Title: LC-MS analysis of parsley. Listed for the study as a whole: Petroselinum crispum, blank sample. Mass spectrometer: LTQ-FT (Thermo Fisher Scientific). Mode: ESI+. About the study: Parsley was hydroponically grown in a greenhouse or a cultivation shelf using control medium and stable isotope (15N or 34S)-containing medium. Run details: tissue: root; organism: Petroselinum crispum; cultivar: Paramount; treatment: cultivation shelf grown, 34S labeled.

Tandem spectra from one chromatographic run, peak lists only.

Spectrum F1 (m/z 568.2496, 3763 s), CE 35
above 33% of base peak: 550.298
8-33%: 318.212 403.289 406.244 421.258 475.352 551.330
below 8%: 164.025 181.009 235.072 241.236 274.050 275.214 277.284 388.369 404.372 422.297 439.114 493.256 506.392 522.385 532.349

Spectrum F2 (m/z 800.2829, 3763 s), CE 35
above 33% of base peak: 653.280 671.397
8-33%: 578.299 596.296 670.584 725.352 782.429
below 8%: 293.201 473.283 491.453 550.327 568.327 595.604 635.310 654.244 669.339 697.269 707.323 724.400 738.343 756.406 781.312

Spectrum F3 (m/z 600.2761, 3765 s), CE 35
above 33% of base peak: 471.255 472.273
8-33%: 368.182 525.246 550.297 568.232 582.276
below 8%: 291.307 325.249 326.323 341.338 369.240 421.359 439.273 440.332 453.345 454.346 526.299 551.311 569.236 583.296

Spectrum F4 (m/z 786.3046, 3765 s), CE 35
above 33% of base peak: 657.285
8-33%: 639.335
below 8%: 329.311 379.226 423.417 459.333 508.405 513.325 564.388 581.668 582.351 588.322 638.401 655.383 711.313 768.377

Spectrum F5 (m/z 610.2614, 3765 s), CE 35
above 33% of base peak: 463.233 535.267
8-33%: 301.118 430.278 481.265 566.337 574.407 592.321
below 8%: 247.099 283.232 310.221 318.235 319.289 360.345 378.371 403.383 472.190 489.245 491.367 507.244 517.275 564.242

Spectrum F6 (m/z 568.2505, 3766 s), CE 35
above 33% of base peak: 550.271
8-33%: 275.138 403.247 406.219 421.225 475.299 551.378
below 8%: 163.990 181.025 235.119 241.134 274.094 277.182 318.303 388.296 404.299 422.278 439.080 493.285 506.404 522.316 532.409

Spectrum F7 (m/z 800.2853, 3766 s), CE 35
above 33% of base peak: 653.303 670.838 671.444 725.330 782.431
8-33%: 578.283 596.229
below 8%: 293.294 473.178 491.305 527.265 568.295 579.427 652.127 654.390 669.436 679.443 697.075 707.373 724.263 756.513 781.248

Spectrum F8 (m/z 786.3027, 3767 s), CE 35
above 33% of base peak: 657.259
8-33%: 582.251 639.297
below 8%: 329.346 379.193 459.316 513.411 564.250 588.362 655.364 711.360 768.463

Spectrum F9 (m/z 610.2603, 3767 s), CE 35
above 33% of base peak: 463.263 535.248
8-33%: 301.183 430.187 481.184 566.430 574.344 592.229
below 8%: 247.098 283.255 293.123 310.194 318.337 319.212 354.234 360.273 378.375 403.341 472.220 491.410 507.285 517.300

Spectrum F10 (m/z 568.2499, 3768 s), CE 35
above 33% of base peak: 550.270
8-33%: 318.221 388.295 403.256 406.239 421.239 475.296 551.277
below 8%: 163.998 181.027 235.133 241.196 274.071 275.128 277.290 293.244 319.210 404.324 422.210 439.170 493.381 506.382

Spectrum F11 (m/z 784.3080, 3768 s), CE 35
above 33% of base peak: 655.337
8-33%: 580.363 637.294
below 8%: 327.254 329.352 457.308 511.409 552.302 562.381 586.330 709.390 766.384

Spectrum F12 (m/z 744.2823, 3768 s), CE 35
above 33% of base peak: 726.156
below 8%: 579.274 596.578 597.273 614.361 615.322 651.355

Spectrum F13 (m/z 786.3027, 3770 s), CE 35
above 33% of base peak: 657.279
8-33%: 582.286 639.297
below 8%: 329.277 423.329 459.375 513.450 554.434 564.391 588.467 655.578 711.342 768.401

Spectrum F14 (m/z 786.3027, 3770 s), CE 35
above 33% of base peak: 658.395
8-33%: 583.324 640.376 657.513 659.312
below 8%: 329.234 330.334 459.303 460.264 513.511 514.403 554.433 565.396 582.297 584.290 588.262 589.265 639.500 641.448 712.383 769.370 770.399

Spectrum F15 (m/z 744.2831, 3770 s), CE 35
above 33% of base peak: 726.212
8-33%: 597.311
below 8%: 579.376 596.451 614.265 615.372 651.289

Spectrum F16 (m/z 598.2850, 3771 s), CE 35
above 33% of base peak: 469.317 566.234
8-33%: 366.210 437.305 451.286 523.396 548.323 580.448
below 8%: 263.158 289.190 291.221 323.263 339.210 419.383 436.698 491.334 579.824

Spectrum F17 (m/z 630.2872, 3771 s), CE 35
above 33% of base peak: 566.199 598.290
8-33%: 469.306
below 8%: 437.213 468.419 501.191 580.153 594.474 612.181

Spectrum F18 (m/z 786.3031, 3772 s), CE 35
above 33% of base peak: 657.538 658.373
8-33%: 329.223 583.360 640.411 659.427
below 8%: 330.291 459.261 460.287 513.264 514.330 555.431 565.346 582.396 584.407 588.479 589.344 639.484 641.446 712.270 769.328 770.444

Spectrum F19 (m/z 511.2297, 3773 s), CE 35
above 33% of base peak: 493.290
8-33%: 217.103 241.199 277.164 406.199 465.319
below 8%: 171.100 189.959 253.173 275.242 293.322 294.238 320.288 346.209 360.288 364.264 370.328 381.789 388.321 447.363 449.363 475.321

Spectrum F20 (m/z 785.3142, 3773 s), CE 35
above 33% of base peak: 655.349
8-33%: 580.290 637.351 656.418
below 8%: 327.263 329.262 457.255 511.297 552.401 562.316 563.243 581.323 586.251 638.341 709.277 766.367

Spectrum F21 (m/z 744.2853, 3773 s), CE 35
above 33% of base peak: 726.216
8-33%: 597.232
below 8%: 579.298 596.287 614.235 615.295 651.229

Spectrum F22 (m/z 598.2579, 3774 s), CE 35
above 33% of base peak: 469.269 566.377
8-33%: 366.193 437.239 451.252 523.330 548.272 565.770 580.341
below 8%: 257.106 289.251 291.215 323.275 367.320 419.283 420.254 491.354 579.526

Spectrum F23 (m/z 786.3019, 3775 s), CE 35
above 33% of base peak: 657.323
8-33%: 329.257 582.354 639.405
below 8%: 459.320 513.386 554.393 564.363 588.327 640.493 658.319 711.273 768.326

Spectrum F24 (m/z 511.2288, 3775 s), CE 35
above 33% of base peak: 493.359
8-33%: 217.180 241.174 277.211 364.267 406.276 465.362
below 8%: 171.150 253.121 275.255 294.230 303.287 304.250 318.331 344.340 346.345 360.355 370.345 388.349 447.309 449.428 475.346

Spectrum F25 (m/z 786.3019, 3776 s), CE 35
above 33% of base peak: 658.392
8-33%: 640.361 657.532 659.329
below 8%: 329.211 330.246 459.245 460.298 514.353 555.434 565.306 582.268 583.294 584.359 588.364 589.349 590.324 639.350 641.376 712.249 769.356 770.397

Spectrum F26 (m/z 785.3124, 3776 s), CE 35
above 33% of base peak: 655.393
8-33%: 580.307 637.334 656.402
below 8%: 327.231 329.223 457.245 458.336 511.321 552.346 562.371 581.359 586.282 587.431 638.369 709.317 766.354

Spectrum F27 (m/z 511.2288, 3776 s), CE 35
above 33% of base peak: 493.357 494.315
8-33%: 217.114 218.128 241.151 277.179 278.244 294.174 406.225 407.306 466.315
below 8%: 242.136 295.218 321.216 365.305 371.323 383.200 389.316 447.782 450.416 465.297 476.420

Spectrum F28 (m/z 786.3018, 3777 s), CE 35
above 33% of base peak: 657.320
8-33%: 582.372 639.408
below 8%: 329.286 330.308 459.349 513.368 554.428 564.378 588.352 640.406 658.318 711.297 768.324

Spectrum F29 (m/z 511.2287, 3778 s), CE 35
above 33% of base peak: 493.263
8-33%: 217.049 241.217 277.229 364.278 406.360 465.325
below 8%: 170.991 253.114 275.119 293.333 294.231 304.274 320.304 360.302 370.307 378.377 388.264 405.732 447.325 449.515 475.369

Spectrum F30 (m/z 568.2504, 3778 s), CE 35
above 33% of base peak: 550.207
8-33%: 277.272 295.298 388.309 403.336 406.281 421.230 439.301 475.368 493.232
below 8%: 181.060 235.047 259.161 274.148 275.191 293.240 318.245 422.255 506.263 522.355 532.201 558.472

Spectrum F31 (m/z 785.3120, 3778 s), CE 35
above 33% of base peak: 655.329
8-33%: 580.284 637.357 656.434
below 8%: 327.221 329.246 457.258 511.300 552.338 562.310 563.363 581.215 586.278 587.376 638.338 709.290 710.320 766.341 767.410

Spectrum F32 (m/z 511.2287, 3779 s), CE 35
above 33% of base peak: 494.275
8-33%: 217.044 277.232 278.239 406.370 407.378 466.275 493.331
below 8%: 218.155 241.194 242.172 253.116 276.249 294.240 295.215 321.303 363.962 365.272 383.323 389.268 448.293 476.406

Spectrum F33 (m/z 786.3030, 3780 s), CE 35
above 33% of base peak: 657.325
8-33%: 582.363 639.379
below 8%: 329.305 459.334 513.354 554.455 564.362 588.340 640.436 658.311 711.306 768.331

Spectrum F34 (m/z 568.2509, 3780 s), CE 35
above 33% of base peak: 421.312 550.324
8-33%: 277.201 295.278 318.183 388.398 403.338 406.331 422.268 439.316 475.355 493.306 549.409
below 8%: 181.036 235.100 259.289 274.117 275.112 293.258 438.143 506.349 558.332

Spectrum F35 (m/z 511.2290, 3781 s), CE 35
above 33% of base peak: 494.272
8-33%: 217.066 277.158 278.171 407.381 466.334 493.264
below 8%: 218.082 241.131 242.068 275.112 293.306 294.231 295.215 361.216 365.323 383.191 389.316 406.394 448.242 450.335 476.396

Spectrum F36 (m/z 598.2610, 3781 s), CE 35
above 33% of base peak: 566.197
8-33%: 437.302 469.278
below 8%: 323.138 366.191 419.337 451.325 491.124 523.358 548.314 568.265 580.191

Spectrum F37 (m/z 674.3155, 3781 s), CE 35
above 33% of base peak: 642.235
below 8%: 310.087 364.272 513.378 544.245 656.306

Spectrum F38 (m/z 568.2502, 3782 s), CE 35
above 33% of base peak: 295.279 421.196 550.337
8-33%: 275.228 277.270 293.252 388.272 403.234 406.375 439.295 475.325 493.382 549.522
below 8%: 181.006 235.121 241.224 259.209 274.088 318.331 422.203 532.296 558.313

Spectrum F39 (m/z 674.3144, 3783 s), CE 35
above 33% of base peak: 642.297
8-33%: 641.693
below 8%: 310.166 364.190 513.324 655.160 656.269

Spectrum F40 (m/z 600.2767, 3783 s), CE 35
above 33% of base peak: 471.258
8-33%: 368.274 439.180 525.294 550.222 568.309 582.383
below 8%: 291.284 325.326 369.200 421.252 453.290 493.308 567.319 581.648 583.388

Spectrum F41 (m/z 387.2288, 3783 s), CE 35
above 33% of base peak: 225.129 258.211 369.363 370.301
8-33%: 130.020 209.128 215.194 241.073 260.247 343.404 352.271 359.375
below 8%: 157.037 175.187 192.075 207.978 249.202 257.191 259.172 324.396 341.309 342.301

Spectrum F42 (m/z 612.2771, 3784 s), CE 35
above 33% of base peak: 421.260 594.315
8-33%: 275.225 277.260 318.269 403.252 465.364
below 8%: 173.944 181.073 229.140 241.156 272.282 375.341 415.284 450.335 519.288 536.414 537.457 548.183 565.773 566.547 568.374

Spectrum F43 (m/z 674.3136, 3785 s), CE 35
above 33% of base peak: 642.259
below 8%: 310.122 513.277

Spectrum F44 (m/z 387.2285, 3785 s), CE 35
above 33% of base peak: 225.139 258.185 370.252
8-33%: 129.998 215.218 241.230 260.259 342.253 343.398 352.262 359.351 369.270
below 8%: 175.113 192.073 209.148 249.114 257.188 259.229 323.231 324.287 326.347 341.263

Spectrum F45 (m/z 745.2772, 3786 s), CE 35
above 33% of base peak: 598.353 616.288
8-33%: 597.475
below 8%: 596.348 599.327 615.422 726.298 727.315

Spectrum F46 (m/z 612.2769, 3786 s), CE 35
above 33% of base peak: 403.373 421.321 594.378
8-33%: 275.237 277.233 318.307 465.293 537.465 593.518
below 8%: 174.021 181.085 241.153 257.315 300.337 375.404 402.734 417.334 450.392 483.189 519.438 536.361 576.152

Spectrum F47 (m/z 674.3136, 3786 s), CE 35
above 33% of base peak: 642.302 643.289
below 8%: 513.375

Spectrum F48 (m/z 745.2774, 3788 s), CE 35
above 33% of base peak: 598.342 616.321
8-33%: 597.578
below 8%: 596.507 599.397 615.482 726.205 727.287

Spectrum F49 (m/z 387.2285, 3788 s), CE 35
above 33% of base peak: 225.153 258.210 370.343
8-33%: 129.970 209.124 215.175 241.175 260.278 324.296 343.358 352.385 359.329 369.302
below 8%: 157.010 175.138 230.230 249.197 256.204 257.316 259.171 341.326 342.275

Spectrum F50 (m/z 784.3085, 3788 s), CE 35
above 33% of base peak: 655.335
8-33%: 580.306 637.475
below 8%: 327.239 329.319 457.282 511.211 562.375 586.387 636.810 709.367 766.448

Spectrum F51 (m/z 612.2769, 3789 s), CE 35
above 33% of base peak: 403.237 421.275 594.359
8-33%: 174.130 275.207 277.223 318.244 465.398 519.386 536.425 537.307 576.294 593.460
below 8%: 180.947 241.249 247.118 259.250 415.353 450.227 491.496 575.299 580.395

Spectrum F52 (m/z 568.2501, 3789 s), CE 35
above 33% of base peak: 295.177 421.311 550.285
8-33%: 181.022 274.093 277.322 296.303 403.255 406.281 422.352 439.215 475.298 493.270 551.316
below 8%: 259.262 275.201 293.229 318.290 388.390 404.324 440.313 494.453

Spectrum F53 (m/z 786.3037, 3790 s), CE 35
above 33% of base peak: 657.253
8-33%: 582.342 639.332
below 8%: 329.275 423.333 459.322 513.308 564.249 588.275 638.561 655.324 711.291 768.501

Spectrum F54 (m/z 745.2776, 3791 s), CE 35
above 33% of base peak: 598.259
8-33%: 616.300
below 8%: 596.294 599.271 615.419 726.385 727.414

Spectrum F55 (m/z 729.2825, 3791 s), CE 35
above 33% of base peak: 600.315
8-33%: 279.282 322.218 451.273 599.555
below 8%: 217.068 218.093 235.069 272.194 276.119 305.175 366.380 402.257 433.325 495.291 513.366 531.309 582.352 583.370 598.240 710.305 711.313

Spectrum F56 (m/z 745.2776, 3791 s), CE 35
above 33% of base peak: 598.331 616.272
8-33%: 599.336 617.362
below 8%: 727.329 728.348

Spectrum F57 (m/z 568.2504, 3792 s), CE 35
above 33% of base peak: 295.198 421.248 550.296
8-33%: 277.240 296.311 388.238 403.298 406.227 422.245 439.155 475.313 493.238 551.444
below 8%: 181.013 259.170 274.197 275.252 293.177 318.227 404.234 440.299 476.399

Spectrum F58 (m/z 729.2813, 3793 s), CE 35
above 33% of base peak: 600.315
8-33%: 279.223 322.134 451.158 599.579
below 8%: 217.117 235.143 272.208 276.204 304.170 305.189 366.425 402.246 433.301 495.297 513.426 531.271 582.353 583.377 598.442 710.449 711.332

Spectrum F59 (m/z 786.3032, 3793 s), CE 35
above 33% of base peak: 657.284
8-33%: 582.384 639.408
below 8%: 329.252 459.383 513.372 564.267 588.359 638.599 655.614 711.355 768.299

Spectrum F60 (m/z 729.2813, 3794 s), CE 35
above 33% of base peak: 600.330
8-33%: 279.199 322.123 451.208 601.290
below 8%: 217.128 235.088 272.249 280.289 304.260 305.237 366.395 389.313 402.344 433.249 452.295 513.380 531.277 582.417 583.315 711.345 712.376
